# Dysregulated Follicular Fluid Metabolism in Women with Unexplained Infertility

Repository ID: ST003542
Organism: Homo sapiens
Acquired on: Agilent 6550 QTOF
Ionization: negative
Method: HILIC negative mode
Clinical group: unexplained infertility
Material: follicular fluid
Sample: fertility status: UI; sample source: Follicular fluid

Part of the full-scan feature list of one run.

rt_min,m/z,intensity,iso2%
13.51,212.9248,4.3e2,-
13.51,460.1565,4.2e2,-
13.51,138.8562,3.9e2,-
13.51,136.0357,3.6e2,-
13.51,328.0134,3.3e2,-
13.51,149.0054,3.2e2,-
13.53,151.0221,1.3e3,-
13.53,122.0218,4.5e2,-
13.53,428.1188,3.2e2,-
13.61,297.0773,7.5e2,-
13.61,310.0900,6.8e2,-
13.61,363.1336,6.2e2,-
13.61,209.0257,4.5e2,-
13.61,323.0680,4.3e2,-
13.61,148.8600,2.7e2,-
13.61,358.0835,2.5e2,-
13.63,276.9264,5.7e2,-
13.63,174.0106,5.0e2,-
13.63,396.1023,4.6e2,-
13.63,450.0628,4.5e2,-
13.63,375.8892,2.7e2,-
13.64,277.0485,7.2e2,-
13.64,333.0947,6.8e2,-
13.64,518.0572,6.6e2,-
13.64,229.1146,4.2e2,-
13.64,101.0213,4.0e2,-
13.64,314.1389,3.8e2,-
13.64,501.0615,3.3e2,-
13.68,495.5606,7.2e2,-
13.68,205.0279,5.2e2,-
13.68,460.1655,3.7e2,-
13.68,309.1668,3.3e2,-
13.70,309.0768,8.7e2,-
13.70,318.0551,5.6e2,-
13.70,451.5713,5.2e2,-
13.70,232.9198,4.5e2,-
13.70,235.0064,3.8e2,-
13.70,449.0891,3.8e2,-
13.70,188.0522,3.3e2,-
13.70,473.5651,3.0e2,-
13.70,411.0543,3.0e2,-
13.70,415.1415,2.4e2,-
13.71,391.0977,8.1e2,-
13.71,332.1058,4.2e2,-
13.71,242.1695,4.0e2,-
13.71,126.9020,3.8e2,-
13.71,201.0829,3.6e2,-
13.71,387.0984,3.3e2,-
13.71,109.0271,3.3e2,-
13.73,203.0500,4.9e2,-
13.73,153.0185,4.3e2,-
13.73,560.1894,4.2e2,-
13.73,312.9022,3.8e2,-
13.73,422.0937,3.6e2,-
13.81,524.5597,4.6e2,-
13.81,318.0903,4.4e2,-
13.81,140.0318,3.5e2,-
13.81,403.1407,2.7e2,-
13.83,399.1063,4.6e2,-
13.83,295.0631,4.6e2,-
13.83,162.0376,3.9e2,-
13.83,401.0717,3.8e2,-
13.83,445.1763,3.5e2,-
13.83,187.9378,3.0e2,-
13.83,179.8376,2.5e2,-
13.84,132.9934,1.2e3,-
13.84,250.0698,7.2e2,-
13.84,339.1152,3.4e2,-
13.84,368.0257,2.8e2,-
13.88,220.0601,7.7e2,-
13.88,473.0656,6.6e2,-
13.88,255.0137,5.4e2,-
13.88,503.0669,3.3e2,-
13.88,128.8887,3.0e2,-
13.90,350.1160,1.0e3,-
13.90,219.0430,5.2e2,-
13.90,387.0930,5.0e2,-
13.90,475.1675,3.7e2,-
13.90,376.0909,3.5e2,-
13.90,484.1128,3.2e2,-
13.91,258.8139,1.1e3,-
13.91,402.1283,8.3e2,-
13.91,487.0551,7.5e2,-
13.91,334.1375,5.8e2,-
13.91,205.0309,5.5e2,-
13.91,358.0847,3.9e2,-
13.91,126.0206,3.8e2,-
13.99,290.0605,1.1e3,-
13.99,277.0464,7.4e2,-
13.99,217.0247,6.0e2,-
13.99,616.0546,5.3e2,-
13.99,310.0897,5.1e2,-
13.99,209.0258,4.9e2,-
13.99,516.5596,4.8e2,-
13.99,259.9152,4.8e2,-
13.99,299.0198,4.3e2,-
13.99,330.0767,4.1e2,-
13.99,501.0604,4.1e2,-
13.99,405.1034,3.3e2,-
14.01,442.0948,6.0e2,-
14.01,488.1591,5.2e2,-
14.01,220.0573,5.1e2,-
14.01,401.1233,4.7e2,-
14.01,332.0697,4.3e2,-
14.01,731.0170,4.2e2,-
14.01,442.1350,4.1e2,-
14.01,528.2171,3.4e2,-
14.03,256.0544,8.3e2,-
14.03,473.0599,6.4e2,-
14.03,487.0504,6.1e2,-
14.03,221.0621,5.0e2,-
14.03,402.9911,3.3e2,-
14.03,130.8853,3.0e2,-
14.03,121.0267,2.9e2,-
14.07,419.0737,5.6e2,-
14.07,650.0667,5.3e2,-
14.07,349.0791,4.9e2,-
14.08,291.0274,8.4e2,-
14.08,442.5647,4.9e2,-
14.08,308.0928,4.9e2,-
14.08,158.9746,4.7e2,-
14.08,450.0917,4.6e2,-
14.08,547.0700,3.2e2,-
14.08,258.0544,2.9e2,-
14.08,235.0070,2.7e2,-
14.10,309.0776,7.7e2,-
14.10,369.0976,7.4e2,-
14.10,309.0437,7.3e2,-
14.10,317.0232,6.9e2,-
14.10,333.0966,6.7e2,-
14.10,263.1014,6.3e2,-
14.10,415.1013,6.1e2,-
14.10,170.0130,5.5e2,-
14.10,544.2113,4.1e2,-
14.10,179.8374,3.8e2,-
14.10,126.0219,3.2e2,-
14.18,267.0627,1.5e3,-
14.18,335.1220,6.4e2,-
14.18,292.0975,5.5e2,-
14.18,405.1727,4.7e2,-
14.18,125.8963,4.1e2,-
14.18,263.8834,4.1e2,-
14.18,164.0313,4.0e2,-
14.18,178.0361,3.8e2,-
14.18,136.0303,3.5e2,-
14.18,217.1047,3.4e2,-
14.20,203.0542,5.0e2,-
14.21,365.0430,4.7e2,-
14.21,194.9018,4.6e2,-
14.21,352.1135,3.9e2,-
14.21,207.0300,3.4e2,-
14.21,502.0661,3.1e2,-
14.23,126.9014,5.2e2,-
14.23,460.1548,4.5e2,-
14.23,211.9673,3.8e2,-
14.23,166.0458,3.8e2,-
14.23,449.0897,3.3e2,-
14.25,391.0928,9.9e2,-
14.25,432.1256,4.9e2,-
14.25,433.0642,4.0e2,-
14.25,234.9857,4.0e2,-
14.25,305.1120,3.2e2,-
14.25,303.1057,2.8e2,-
14.26,237.0560,8.3e2,-
14.26,379.0804,6.6e2,-
14.26,318.0892,6.4e2,-
14.26,268.0788,5.9e2,-
14.30,331.0651,1.3e3,-
14.30,174.0532,8.2e2,-
14.30,187.0680,6.9e2,-
14.30,277.0486,6.5e2,-
14.30,278.0628,5.5e2,-
14.30,404.1359,5.4e2,-
14.30,311.1635,4.9e2,-
14.30,400.9968,3.7e2,-
14.30,611.1352,3.6e2,-
14.30,560.1893,3.3e2,-
14.38,191.0153,1.1e3,-
14.38,487.0579,1.0e3,-
14.38,431.1170,9.6e2,-
14.38,367.0786,7.1e2,-
14.38,369.0886,5.8e2,-
14.38,150.8853,5.1e2,-
14.38,174.0120,4.3e2,-
14.38,332.0998,3.6e2,-
14.38,332.0625,3.5e2,-
14.38,177.9048,3.5e2,-
14.38,401.0747,3.1e2,-
14.40,442.1937,9.4e2,-
14.40,502.2017,5.6e2,-
14.40,383.1728,5.2e2,-
14.40,255.0090,4.4e2,-
14.40,396.0962,4.4e2,-
14.40,486.1089,4.2e2,-
14.40,450.0638,4.0e2,-
14.41,261.8078,8.1e2,-
14.41,309.0469,5.8e2,-
14.43,442.0658,7.2e2,-
14.43,297.0795,6.9e2,-
14.43,378.0854,6.3e2,-
14.43,421.0887,6.2e2,-
14.43,187.0672,5.9e2,-
14.43,136.0357,4.2e2,-
14.43,276.9268,4.1e2,-
14.43,203.8278,3.8e2,-
14.43,376.0963,3.6e2,-
14.43,126.0258,3.6e2,-
14.43,217.1021,3.3e2,-
14.43,415.1425,2.5e2,-
14.45,306.0558,7.4e2,-
14.45,254.0179,5.7e2,-
14.45,457.1803,5.6e2,-
14.45,488.1626,4.8e2,-
14.45,444.0936,4.1e2,-
14.48,108.0424,1.2e3,-
14.48,424.0861,4.7e2,-
14.48,208.9095,4.6e2,-
14.48,343.0675,4.1e2,-
14.48,196.0304,4.1e2,-
14.48,173.8382,3.0e2,-
14.48,483.0484,2.8e2,-
14.55,431.1667,8.7e2,-
14.55,425.0808,6.9e2,-
14.55,130.9625,5.0e2,-
14.55,135.8911,4.2e2,-
14.55,547.0709,3.8e2,-
14.55,259.0676,2.4e2,-
14.59,363.1331,4.6e2,-
14.59,415.1021,4.2e2,-
14.59,574.2636,4.0e2,-
14.61,274.0960,5.8e2,-
14.61,221.0593,4.7e2,-
14.61,220.1417,3.7e2,-
14.61,473.5656,3.5e2,-
14.61,270.0355,2.8e2,-
14.63,102.0528,7.0e2,-
14.63,502.1943,6.2e2,-
14.63,255.0125,6.1e2,-
14.63,170.0154,5.1e2,-
14.63,387.0979,5.0e2,-
14.63,318.0871,4.4e2,-
14.63,404.1280,4.0e2,-
14.63,201.0813,2.7e2,-
14.64,238.0482,5.7e2,-
14.64,515.0553,3.6e2,-
14.64,295.0617,3.6e2,-
14.66,147.0059,7.2e2,-
14.66,270.9357,5.0e2,-
14.66,140.0315,4.5e2,-
14.66,342.0201,4.3e2,-
14.66,235.0057,3.4e2,-
14.73,215.0255,1.0e3,-
14.73,360.0962,6.1e2,-
14.73,296.0268,5.5e2,-
14.73,436.5653,4.2e2,-
14.78,432.1318,5.6e2,-
14.78,187.0710,5.4e2,-
14.78,318.0914,4.3e2,-
14.78,110.0224,4.2e2,-
14.78,116.9223,3.5e2,-
14.79,261.8873,4.7e2,-
14.79,403.1291,3.6e2,-
14.81,524.5612,2.9e2,-
14.83,332.0697,5.1e2,-
14.83,404.1380,4.4e2,-
14.83,451.5702,4.3e2,-
14.83,387.0941,4.0e2,-
14.83,427.2114,3.9e2,-
14.83,309.1070,3.8e2,-
14.83,243.0573,3.8e2,-
14.83,185.8716,3.0e2,-
14.84,330.0798,4.7e2,-
14.84,245.0378,2.9e2,-
14.91,442.0953,6.3e2,-
14.91,229.1132,5.3e2,-
14.91,223.0244,3.8e2,-
14.96,351.0847,5.7e2,-
14.96,343.1033,4.6e2,-
14.96,198.9496,4.1e2,-
14.96,153.0180,4.1e2,-
14.96,305.0582,3.9e2,-
14.96,401.0701,3.6e2,-
14.96,445.1817,3.5e2,-
14.98,309.0436,7.6e2,-
14.98,317.0217,5.8e2,-
14.98,474.1642,5.2e2,-
14.98,254.0159,4.8e2,-
14.98,504.1984,3.7e2,-
14.98,397.1609,3.5e2,-
14.98,263.8831,3.3e2,-
14.98,212.9244,3.1e2,-
14.99,397.1656,5.7e2,-
14.99,360.1015,5.0e2,-
14.99,263.0443,4.9e2,-
14.99,123.8985,3.7e2,-
15.01,337.9202,8.9e2,-
15.01,361.0965,8.2e2,-
15.01,234.9154,7.4e2,-
15.01,205.0301,5.2e2,-
15.01,328.0064,4.6e2,-
15.01,221.0632,4.1e2,-
15.01,387.0918,3.9e2,-
15.01,365.0394,3.8e2,-
15.03,295.0621,4.5e2,-
15.03,528.2178,3.7e2,-
15.03,376.0928,3.5e2,-
15.03,437.0759,3.3e2,-
15.10,267.0623,1.1e3,-
15.10,190.9951,7.5e2,-
15.10,196.0504,5.8e2,-
15.10,445.0612,5.6e2,-
15.10,196.0324,5.0e2,-
15.10,405.1680,4.0e2,-
15.10,542.1964,3.3e2,-
15.14,455.2060,6.1e2,-
15.14,166.0456,4.1e2,-
15.14,334.0664,3.4e2,-
15.14,396.0979,3.1e2,-
15.14,178.0169,3.0e2,-
15.16,177.0362,1.6e3,-
15.16,309.0755,6.2e2,-
15.16,365.0439,5.5e2,-
15.16,450.0605,4.4e2,-
15.16,460.1613,4.2e2,-
15.16,799.1195,2.8e2,-
15.18,275.0472,1.4e3,-
15.18,425.0810,7.1e2,-
15.18,178.0356,4.3e2,-
15.18,370.1059,3.6e2,-
15.18,113.0211,3.6e2,-
15.18,351.1198,3.2e2,-
15.18,149.0068,2.9e2,-
15.19,150.8854,6.1e2,-
15.19,187.0221,5.6e2,-
15.21,391.0955,1.0e3,-
15.21,126.0209,5.6e2,-
15.21,433.0607,4.6e2,-
15.21,164.0318,4.1e2,-
15.21,428.1201,3.9e2,-
15.27,402.1319,1.1e3,-
15.27,361.0968,7.9e2,-
15.27,524.0561,7.6e2,-
15.27,502.1989,5.0e2,-
15.27,310.0873,4.7e2,-
15.27,332.9114,4.3e2,-
15.27,661.3191,4.1e2,-
15.27,234.9848,3.9e2,-
15.27,182.9929,3.3e2,-
15.27,110.0215,3.2e2,-
15.32,191.0152,1.1e3,-
15.32,306.0556,5.5e2,-
15.32,485.1761,5.4e2,-
15.32,415.1013,4.9e2,-
15.32,318.0573,4.6e2,-
15.32,292.0977,4.1e2,-
15.32,277.0787,3.0e2,-
15.36,132.9942,8.6e2,-
15.36,203.0520,6.0e2,-
15.36,236.0997,5.1e2,-
15.36,166.0425,3.2e2,-
15.37,168.8318,1.0e3,-
15.37,430.1286,8.4e2,-
15.37,309.0434,7.1e2,-
15.37,708.0793,5.3e2,-
15.37,397.1654,5.1e2,-
15.37,326.0879,3.7e2,-
15.37,450.0911,3.7e2,-
15.39,187.0692,6.1e2,-
15.39,276.9258,3.9e2,-
15.39,475.1714,3.8e2,-
15.39,118.8966,3.7e2,-
15.39,427.2112,3.6e2,-
15.41,361.0933,8.6e2,-
15.41,349.0796,4.9e2,-
15.41,149.0427,3.6e2,-
15.41,474.2091,3.4e2,-
15.41,179.8370,3.0e2,-
15.41,124.9879,2.9e2,-
15.47,331.0672,1.2e3,-
15.47,436.0715,6.7e2,-
15.47,170.0142,6.7e2,-
15.47,335.1235,6.6e2,-
15.47,330.0754,6.1e2,-
15.47,404.1392,5.2e2,-
15.47,232.9204,5.0e2,-
15.47,352.1140,3.6e2,-
15.47,560.1884,3.3e2,-
15.47,559.1958,3.2e2,-
15.47,472.1648,2.7e2,-
15.50,215.0218,8.4e2,-
15.50,238.0450,5.7e2,-
15.50,437.1947,5.5e2,-
15.50,356.9904,5.5e2,-
15.50,118.9774,5.2e2,-
15.50,116.9243,5.0e2,-
15.50,310.0910,5.0e2,-
15.50,221.0621,4.1e2,-
15.50,405.1737,4.0e2,-
15.50,445.1829,3.2e2,-
15.55,402.1329,1.1e3,-
